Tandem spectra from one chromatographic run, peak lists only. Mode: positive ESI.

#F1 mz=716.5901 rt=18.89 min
95.104	3
135.140	3
149.162	5
151.175	3
165.195	3
237.151	3
237.261	5
247.278	3
265.295	7
266.304	3
280.309	8
308.349	4
313.327	3
339.344	6
575.601	100
576.608	38
577.618	60
578.620	20

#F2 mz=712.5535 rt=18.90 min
135.135	6
137.081	7
157.115	4
164.036	18
177.191	6
196.097	4
219.251	4
241.189	5
265.306	6
281.136	4
311.318	4
321.344	4
549.583	6
550.591	6
571.563	8
575.601	100
669.551	10
670.560	6

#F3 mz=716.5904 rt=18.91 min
95.102	5
97.117	3
109.116	4
111.138	3
121.122	5
135.140	4
149.159	4
237.262	11
265.296	7
280.313	4
308.346	7
311.314	6
313.327	4
339.346	5
575.602	100
576.607	51
577.618	61
578.619	17

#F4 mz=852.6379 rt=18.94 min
125.155	6
164.957	6
173.120	6
188.112	6
220.077	12
260.164	6
291.088	6
359.088	8
479.329	8
517.279	7
523.303	6
549.579	100
550.588	36
551.594	29
580.307	6
668.352	10
768.649	12
798.662	6

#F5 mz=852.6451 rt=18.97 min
109.121	6
152.096	8
153.088	6
188.124	16
220.071	6
237.193	7
257.021	6
296.856	5
304.122	9
333.195	6
386.246	6
390.178	6
525.266	6
549.582	100
550.584	21
551.598	21
552.600	6
752.657	7

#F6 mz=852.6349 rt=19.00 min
133.094	5
135.140	6
142.053	9
188.128	12
192.136	7
239.281	12
276.126	6
304.130	6
307.281	5
399.258	6
495.284	5
523.561	10
526.296	5
532.395	5
549.585	100
550.590	30
551.596	17
768.669	7

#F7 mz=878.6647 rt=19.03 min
110.126	6
135.143	5
171.093	5
179.137	5
188.122	14
220.078	8
250.091	6
265.304	8
286.119	8
427.260	5
549.581	7
575.604	100
576.607	45
577.618	36
578.619	16
794.672	8
842.689	6
860.702	5

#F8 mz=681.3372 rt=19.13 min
115.094	13
173.108	16
270.291	14
299.359	16
313.317	18
321.335	12
366.317	13
401.380	12
493.317	12
543.347	12
545.374	27
547.406	19
589.371	16
591.383	100
592.387	34
635.364	18
636.382	15
679.585	14

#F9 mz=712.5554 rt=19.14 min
120.987	3
121.120	4
164.037	13
237.270	3
265.297	6
280.314	6
311.317	3
339.342	3
415.288	2
433.306	3
549.586	11
550.593	3
551.594	4
571.567	11
572.584	4
575.602	100
576.612	3
669.553	8

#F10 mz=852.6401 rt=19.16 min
122.081	4
181.117	3
188.121	9
220.075	11
268.101	5
286.117	6
323.115	3
367.196	3
492.279	4
523.569	6
549.584	100
550.594	35
551.594	18
552.598	5
768.645	8
816.720	3
834.683	3
835.703	3

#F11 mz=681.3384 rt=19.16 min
99.103	21
123.059	20
173.076	23
197.113	22
208.127	20
223.142	27
237.148	34
257.265	22
303.233	25
339.137	22
351.184	23
365.296	26
430.206	23
450.371	25
590.394	26
591.381	100
592.378	23
679.570	23

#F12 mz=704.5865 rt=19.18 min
97.121	4
109.122	4
123.138	7
135.140	4
149.159	4
239.279	11
251.278	7
282.321	3
294.326	7
313.329	9
325.326	3
326.334	5
549.571	3
563.602	100
564.603	44
565.577	7
565.611	8
566.589	4

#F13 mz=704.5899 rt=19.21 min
95.101	5
121.123	5
135.141	4
149.158	4
233.271	3
239.275	4
270.284	3
294.328	4
313.324	5
325.334	4
327.190	3
327.324	3
381.206	3
561.578	5
563.600	100
564.601	30
565.606	15
567.589	7

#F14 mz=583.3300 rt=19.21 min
120.103	31
121.102	52
140.098	33
173.115	36
203.210	29
229.133	38
279.201	32
281.126	30
294.984	38
378.025	34
390.389	36
398.279	30
407.324	32
423.677	36
466.328	30
476.082	31
537.351	67
558.111	100

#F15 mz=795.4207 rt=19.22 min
139.137	17
248.138	17
263.111	19
288.212	17
297.135	18
309.022	17
327.009	18
356.201	26
397.171	19
401.263	17
568.544	19
703.441	36
704.538	18
705.462	100
706.447	27
734.589	31
749.456	24
793.680	21

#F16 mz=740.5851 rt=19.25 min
120.985	26
135.141	6
164.038	35
265.298	9
291.285	8
575.603	22
576.616	9
577.623	14
578.618	7
597.587	26
598.579	9
599.594	14
600.613	6
603.635	100
604.655	9
695.573	15
697.593	8
738.639	17

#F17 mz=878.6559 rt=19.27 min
135.136	4
188.125	5
206.137	3
207.149	3
220.074	8
237.264	8
265.158	3
265.293	10
286.116	3
290.099	3
304.134	4
311.069	2
326.118	4
339.348	3
575.600	100
576.605	39
577.610	22
794.666	4

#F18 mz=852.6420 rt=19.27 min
123.074	3
152.097	5
188.125	10
206.135	5
220.077	10
221.078	3
237.261	3
268.101	3
286.113	4
304.135	10
549.579	100
550.584	34
551.596	17
552.606	4
768.648	4
769.646	4
816.672	8
834.687	3

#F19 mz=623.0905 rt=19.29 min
289.991	7
310.005	7
332.011	13
334.002	5
352.019	12
353.002	5
354.017	5
374.027	5
392.045	7
394.035	28
414.049	15
416.044	13
456.062	24
476.071	26
478.070	40
540.098	100
541.100	17
558.110	32

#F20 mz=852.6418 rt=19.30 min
109.120	5
111.138	4
152.092	3
162.104	5
188.126	10
220.072	10
237.259	7
239.265	3
260.131	3
304.131	4
523.552	5
549.580	100
550.578	45
551.585	17
552.597	4
734.594	4
768.647	4
816.675	5

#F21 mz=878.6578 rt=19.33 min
107.103	5
121.120	3
131.055	6
137.156	3
153.099	4
173.123	5
188.122	9
220.076	8
265.153	8
286.113	5
304.131	4
311.309	4
575.601	100
576.601	33
577.615	28
578.618	4
762.626	4
794.680	3

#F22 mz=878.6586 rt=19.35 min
111.138	5
131.054	12
173.126	7
188.128	9
206.137	5
220.072	11
237.263	5
250.089	6
265.150	18
265.297	6
326.116	4
575.600	100
576.599	57
577.615	26
578.613	10
794.700	5
795.674	4
796.687	4

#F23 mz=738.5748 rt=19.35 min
120.986	65
125.116	11
135.133	13
164.033	100
385.270	15
439.394	13
575.594	61
576.607	33
577.624	34
578.622	14
597.578	59
598.586	27
599.608	52
695.588	39
696.587	32
697.590	16
735.606	22
736.583	14

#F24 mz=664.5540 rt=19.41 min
133.106	8
136.106	7
139.095	8
178.028	7
215.037	7
225.258	7
268.315	10
298.161	7
299.309	7
300.307	8
314.349	8
321.296	11
337.257	8
349.254	7
353.280	8
523.559	100
524.557	63
662.612	8

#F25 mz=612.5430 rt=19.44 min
133.098	7
136.090	7
150.115	8
192.112	7
209.227	24
211.166	7
219.241	8
237.160	7
280.266	12
322.290	88
323.297	11
340.302	100
341.312	17
353.253	7
358.316	24
376.330	9
609.556	16
610.559	16

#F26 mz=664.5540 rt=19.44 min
110.123	10
135.066	8
137.155	9
141.077	8
179.099	7
197.124	9
207.242	10
230.112	7
311.341	10
346.037	8
523.562	100
523.685	10
524.557	31
525.569	15
622.122	8
647.646	8
649.656	9
662.441	10

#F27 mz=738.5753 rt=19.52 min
120.986	38
164.033	100
182.049	19
413.272	18
421.299	15
467.396	12
575.593	51
576.599	12
577.608	40
597.585	41
598.580	36
599.597	40
600.608	24
695.577	30
697.583	30
735.556	21
735.597	44
736.569	22

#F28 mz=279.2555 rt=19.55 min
95.104	8
97.082	9
121.122	13
127.098	9
129.089	8
132.099	8
149.048	100
150.052	22
153.087	11
165.114	7
175.125	9
180.096	10
192.097	9
196.087	13
202.068	9
213.151	8
219.090	11
262.194	8

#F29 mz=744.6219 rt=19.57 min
95.100	4
121.120	5
135.139	7
163.171	4
164.033	4
235.143	3
245.132	6
265.297	5
309.346	4
339.349	6
340.347	3
578.606	4
599.615	4
603.631	100
604.635	33
605.640	14
741.641	3
742.637	6

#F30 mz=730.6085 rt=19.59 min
109.120	5
135.137	3
162.052	2
163.171	2
165.188	3
183.092	3
184.101	6
233.263	5
247.279	3
251.276	7
265.297	7
294.322	7
309.342	3
339.347	4
589.612	100
590.613	19
591.609	11
727.535	2

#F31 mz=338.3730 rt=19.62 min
95.098	61
97.077	92
107.102	77
111.133	71
114.109	50
121.122	100
122.126	93
123.135	42
128.161	40
139.134	44
149.158	57
151.166	39
209.227	38
254.318	42
303.356	39
321.352	41
322.359	44
323.370	50

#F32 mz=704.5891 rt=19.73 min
95.104	4
123.135	5
135.138	4
137.152	3
197.106	4
221.171	3
239.274	8
294.324	7
295.332	4
313.327	11
549.565	3
561.571	5
562.302	3
563.588	100
564.595	48
565.574	8
565.636	3
566.602	3

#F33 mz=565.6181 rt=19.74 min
151.178	9
161.118	8
179.178	8
220.051	8
243.067	9
253.182	9
281.338	10
282.320	100
283.323	15
299.340	8
309.373	15
310.359	92
311.361	59
322.983	10
327.383	18
357.122	9
517.341	8
563.446	11

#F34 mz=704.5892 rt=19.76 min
97.116	3
151.166	3
179.098	3
193.109	4
210.244	3
216.134	3
223.100	3
239.270	7
294.324	5
313.323	10
336.228	3
549.565	3
561.582	4
563.587	100
564.594	39
565.592	14
574.346	3
701.647	4

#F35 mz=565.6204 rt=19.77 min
124.141	10
138.083	9
240.193	10
267.113	15
281.337	23
282.320	100
283.328	48
299.347	16
309.375	22
310.356	96
311.360	38
327.394	22
328.394	9
337.219	9
340.990	13
475.230	9
475.289	8
562.407	8

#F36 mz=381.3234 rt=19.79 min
110.040	15
112.090	12
126.110	20
168.124	17
171.101	12
206.112	14
222.057	14
225.194	12
234.149	14
236.168	21
279.211	24
280.210	12
291.213	46
292.213	19
336.281	100
337.289	21
343.274	30
361.292	13

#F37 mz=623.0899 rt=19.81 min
267.979	6
274.968	6
289.988	7
291.985	5
332.002	13
352.010	11
354.011	6
392.030	5
394.027	24
414.040	14
416.032	17
456.055	19
476.067	21
478.060	34
540.086	100
541.091	10
558.097	34
559.099	6

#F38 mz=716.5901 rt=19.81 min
95.100	5
109.118	3
120.984	3
135.139	5
151.173	3
164.032	4
237.257	6
239.272	4
247.280	3
265.296	9
308.347	4
311.299	3
339.344	4
550.577	3
575.588	100
576.589	39
577.602	62
578.610	15

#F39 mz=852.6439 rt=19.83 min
188.121	7
219.176	4
220.073	14
220.244	4
229.190	4
239.272	5
250.085	4
268.096	6
269.178	4
286.108	7
304.135	5
305.125	4
549.569	100
550.567	33
551.583	10
552.584	6
768.641	6
852.648	4

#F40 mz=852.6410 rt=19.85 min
95.098	4
153.107	3
159.136	3
188.120	5
206.134	4
220.071	4
268.107	3
295.190	3
304.134	4
449.196	3
487.059	3
549.571	100
550.570	28
551.581	11
552.578	3
757.639	3
768.639	3
769.628	5

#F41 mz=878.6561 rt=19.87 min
188.120	12
211.121	7
212.132	5
220.070	11
246.122	5
261.264	4
265.286	6
268.104	8
326.101	6
355.180	5
441.280	7
441.327	6
575.589	100
576.594	46
577.602	27
578.617	8
760.578	4
795.724	5

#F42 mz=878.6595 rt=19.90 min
179.103	6
188.119	12
206.047	9
220.072	12
228.109	5
248.288	6
265.295	6
266.076	6
304.121	9
308.097	6
326.114	16
540.355	5
561.568	5
575.586	100
576.586	30
577.599	14
578.605	9
876.675	7

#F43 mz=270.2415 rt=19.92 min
126.109	19
137.154	6
139.098	5
140.130	19
145.123	6
150.116	10
151.094	7
167.138	23
167.169	7
168.128	29
179.142	10
188.120	6
200.128	7
207.180	22
224.162	16
225.192	100
226.184	28
230.173	7

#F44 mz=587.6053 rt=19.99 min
147.076	58
171.030	45
176.090	53
177.039	47
198.156	40
218.161	40
223.005	49
245.124	41
249.196	51
258.197	45
271.101	55
285.151	45
307.151	42
307.231	50
373.259	45
487.490	49
558.134	52
585.362	100

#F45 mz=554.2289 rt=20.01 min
223.095	78
224.099	14
225.073	47
227.070	9
267.037	17
281.090	16
285.050	28
286.052	12
299.106	65
300.103	9
301.103	9
355.120	100
356.114	29
357.117	18
359.076	8
371.149	16
374.130	9
551.714	26

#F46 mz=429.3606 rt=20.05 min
142.102	42
146.044	37
147.078	27
177.105	31
182.152	25
203.135	29
222.111	27
239.085	29
272.274	31
283.159	24
295.162	24
299.219	38
305.296	25
359.062	24
374.366	25
387.220	41
414.075	27
427.365	100

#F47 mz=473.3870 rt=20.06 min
121.008	14
123.061	16
131.028	22
141.171	15
144.948	15
160.142	12
197.109	15
205.021	14
215.141	14
221.036	13
227.006	13
235.168	14
337.237	15
357.055	12
415.468	17
421.906	17
431.262	13
471.395	100

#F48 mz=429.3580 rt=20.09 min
112.976	13
120.946	13
133.005	26
137.094	27
158.989	65
161.038	16
173.063	16
226.981	26
241.066	14
298.206	20
301.254	14
341.213	18
370.316	13
371.215	14
382.293	27
383.307	19
384.348	13
427.360	100

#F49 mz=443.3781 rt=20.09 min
125.092	29
131.025	100
168.136	28
175.134	28
229.189	32
239.186	28
251.069	72
252.185	33
263.041	28
283.151	28
312.225	49
349.343	32
355.262	27
385.283	30
396.304	37
403.333	41
405.336	29
441.389	39

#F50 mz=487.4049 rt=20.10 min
123.138	32
140.089	31
147.022	31
209.106	30
215.143	33
216.952	100
225.133	33
226.995	48
256.019	29
257.218	49
277.125	29
310.218	36
327.209	29
420.376	30
431.398	38
441.191	31
484.309	29
485.409	44

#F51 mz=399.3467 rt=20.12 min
123.060	65
130.010	42
133.001	52
156.162	69
193.119	43
201.031	44
203.069	53
208.088	42
223.179	52
224.179	45
226.193	51
263.086	45
291.211	100
297.216	60
317.339	63
335.220	43
336.196	47
343.276	66

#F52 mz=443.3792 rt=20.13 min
120.069	37
131.028	100
133.006	38
147.018	35
208.170	28
209.149	28
215.097	32
216.137	33
251.068	36
271.202	30
309.122	36
312.231	28
317.262	30
353.314	30
383.262	27
394.435	26
441.329	30
441.387	87

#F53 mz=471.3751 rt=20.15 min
134.037	62
173.101	70
175.062	71
189.038	75
197.053	79
200.976	57
203.059	63
206.061	73
226.981	91
227.149	100
236.174	63
248.124	61
256.155	61
263.140	57
289.023	67
297.240	65
325.222	57
427.307	76

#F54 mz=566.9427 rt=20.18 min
158.987	61
162.071	4
165.014	3
226.982	100
227.984	7
247.087	3
247.124	3
251.064	5
282.319	12
289.250	4
296.122	3
310.359	11
311.350	7
317.246	5
340.227	3
362.979	8
548.386	3
564.561	4

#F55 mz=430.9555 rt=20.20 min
120.022	4
154.112	5
158.985	100
162.072	10
182.153	5
193.153	4
205.034	4
210.115	8
222.105	4
226.982	61
257.072	5
327.177	5
374.196	4
384.268	4
428.356	6
429.298	5
429.340	8
429.371	7

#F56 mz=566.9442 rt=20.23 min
158.985	59
162.084	2
165.019	4
207.128	2
216.947	2
226.982	100
227.987	7
282.316	10
283.314	3
294.987	2
299.339	3
310.352	10
367.034	2
378.300	2
419.278	2
431.063	2
564.725	2
565.412	3

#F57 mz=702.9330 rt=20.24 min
158.984	24
216.951	3
226.981	100
227.990	3
228.991	1
230.994	1
247.145	1
251.069	1
294.978	6
361.055	1
362.979	12
397.051	1
430.974	6
563.587	4
564.578	3
635.995	1
699.106	1
701.209	1

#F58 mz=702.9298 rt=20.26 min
158.984	14
166.997	1
216.949	3
217.123	1
226.981	100
227.979	3
251.068	1
294.975	4
362.929	2
362.972	19
363.973	2
377.305	2
430.972	4
498.978	2
563.581	4
564.596	2
699.562	2
701.095	1

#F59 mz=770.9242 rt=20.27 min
158.984	13
162.073	1
216.951	1
218.947	1
226.983	100
227.985	5
251.057	1
294.982	5
362.975	25
363.983	2
388.923	1
420.938	1
427.102	1
430.970	7
439.233	1
445.281	1
479.327	1
498.960	1

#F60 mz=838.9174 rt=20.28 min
135.018	1
158.985	5
200.978	1
226.982	100
227.988	5
228.982	1
294.977	13
362.975	35
364.980	1
420.951	1
422.946	2
430.971	37
431.964	2
498.966	5
513.283	2
565.045	1
566.965	5
836.671	1

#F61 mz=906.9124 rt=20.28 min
133.003	4
158.982	10
226.980	100
227.982	5
294.979	13
298.060	2
299.971	2
362.975	44
363.979	3
420.942	2
430.969	41
431.966	5
498.968	9
501.002	3
566.965	10
634.959	6
702.956	3
770.950	2

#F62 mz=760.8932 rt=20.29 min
101.086	9
131.026	4
158.990	13
168.002	7
216.951	48
218.951	8
226.981	100
227.988	4
283.007	4
284.972	4
294.980	6
352.944	28
354.940	10
362.982	21
420.945	20
430.962	8
488.939	4
558.924	4

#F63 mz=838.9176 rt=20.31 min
158.985	10
200.979	1
226.981	100
227.028	1
227.986	3
251.061	1
294.975	10
309.041	1
362.974	44
363.970	3
430.970	32
431.972	4
498.966	11
499.974	1
566.966	2
583.036	1
634.954	1
702.950	2

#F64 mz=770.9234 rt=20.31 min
158.986	16
159.984	1
226.981	100
227.984	2
228.984	3
294.978	5
362.974	22
377.299	1
430.973	12
498.960	2
566.960	2

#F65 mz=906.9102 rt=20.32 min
158.985	17
216.946	2
226.981	100
227.988	5
228.990	3
242.957	2
294.980	13
362.975	61
363.980	2
422.940	3
430.970	67
431.983	3
433.030	2
498.968	17
566.960	14
569.290	2
634.961	4
702.948	4

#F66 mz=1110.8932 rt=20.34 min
200.979	11
226.982	100
242.963	16
294.980	14
362.971	26
430.969	73
431.975	11
498.970	51
566.962	76
567.989	12
634.967	60
702.955	82
703.956	13
770.954	48
838.942	48
906.947	37
974.928	16
1042.945	13

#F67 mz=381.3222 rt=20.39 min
126.105	8
176.091	15
178.145	12
180.126	28
234.144	56
235.146	10
236.155	8
261.198	13
263.210	8
265.188	7
279.206	32
291.208	83
292.207	20
293.217	7
295.243	9
322.256	8
336.269	100
337.281	16

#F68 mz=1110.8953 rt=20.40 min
158.985	9
226.980	100
234.938	7
242.955	13
245.023	7
326.069	8
362.976	61
420.953	8
430.972	83
498.969	44
513.291	7
566.964	37
624.943	8
634.963	26
702.951	28
770.959	20
838.942	11
846.575	8

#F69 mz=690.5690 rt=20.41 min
121.115	5
135.133	9
158.986	12
216.950	37
218.951	5
219.245	5
226.982	42
237.249	11
239.265	8
240.269	8
280.295	6
282.313	6
311.301	9
313.311	8
352.955	5
549.556	100
550.558	38
551.566	9

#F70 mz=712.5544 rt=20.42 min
120.981	68
121.117	16
138.996	16
158.986	20
164.028	94
226.980	35
242.956	21
362.971	13
413.260	23
414.267	13
433.278	13
549.560	72
550.561	22
571.541	100
575.576	91
669.540	52
670.534	30
671.534	18

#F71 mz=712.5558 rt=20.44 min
97.114	10
120.980	37
123.057	11
158.984	10
164.029	90
216.952	12
226.981	11
237.246	11
413.260	15
549.556	58
550.555	35
571.545	82
572.549	54
573.536	11
575.578	100
576.589	12
669.520	40
670.550	27

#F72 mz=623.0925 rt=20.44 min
126.009	7
158.982	8
216.950	17
226.982	35
283.019	7
291.976	8
331.988	16
352.009	8
394.018	22
412.027	8
414.034	13
416.025	17
456.049	17
476.055	27
478.046	33
540.076	100
541.081	7
558.085	28

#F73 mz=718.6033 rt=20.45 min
109.115	4
121.118	3
123.132	5
135.136	9
140.083	3
200.977	3
226.983	4
237.249	6
239.266	3
242.957	6
265.290	8
308.342	3
311.298	4
575.578	100
576.582	35
577.589	54
578.593	20
579.599	8

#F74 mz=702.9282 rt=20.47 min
95.096	6
135.134	7
148.946	5
151.171	5
158.985	24
165.016	6
226.979	74
227.984	6
231.017	5
294.308	7
303.135	6
332.228	6
362.971	15
433.287	6
499.002	5
563.574	100
564.585	29
565.565	8

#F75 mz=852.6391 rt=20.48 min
123.138	7
124.091	5
165.040	5
188.117	18
220.074	7
226.983	8
239.274	10
266.298	5
268.092	6
286.095	6
396.801	5
523.531	6
528.881	5
549.553	100
550.560	40
551.560	25
734.560	10
736.902	5

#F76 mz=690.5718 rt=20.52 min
95.094	3
97.112	2
111.125	3
121.115	3
123.128	2
135.131	5
137.149	2
149.150	3
219.232	4
237.243	8
239.261	10
280.288	10
281.305	2
311.285	5
313.303	2
549.541	100
550.545	41
551.547	12

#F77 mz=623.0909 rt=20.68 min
289.972	7
290.955	7
311.982	4
331.987	9
351.993	8
392.010	4
394.009	20
414.014	13
416.009	14
456.030	20
458.029	7
476.037	22
478.034	32
540.057	86
541.063	10
558.070	28
559.071	4
623.090	100

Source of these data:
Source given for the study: Colostethus panamansis
Instrument: maXis
Study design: Bacterial isolates cultured from the skin of Panamanian rocket frogs were extracted and profiled by LC-MS/MS to map metabolites onto a 3D frog model. Isolates come from dorsal and ventral body regions of four frogs. Controls include an R2A medium blank and pure compounds.
Sample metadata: extract: ethyl acetate; setting: dorsal skin; medium: R2A broth
Dataset: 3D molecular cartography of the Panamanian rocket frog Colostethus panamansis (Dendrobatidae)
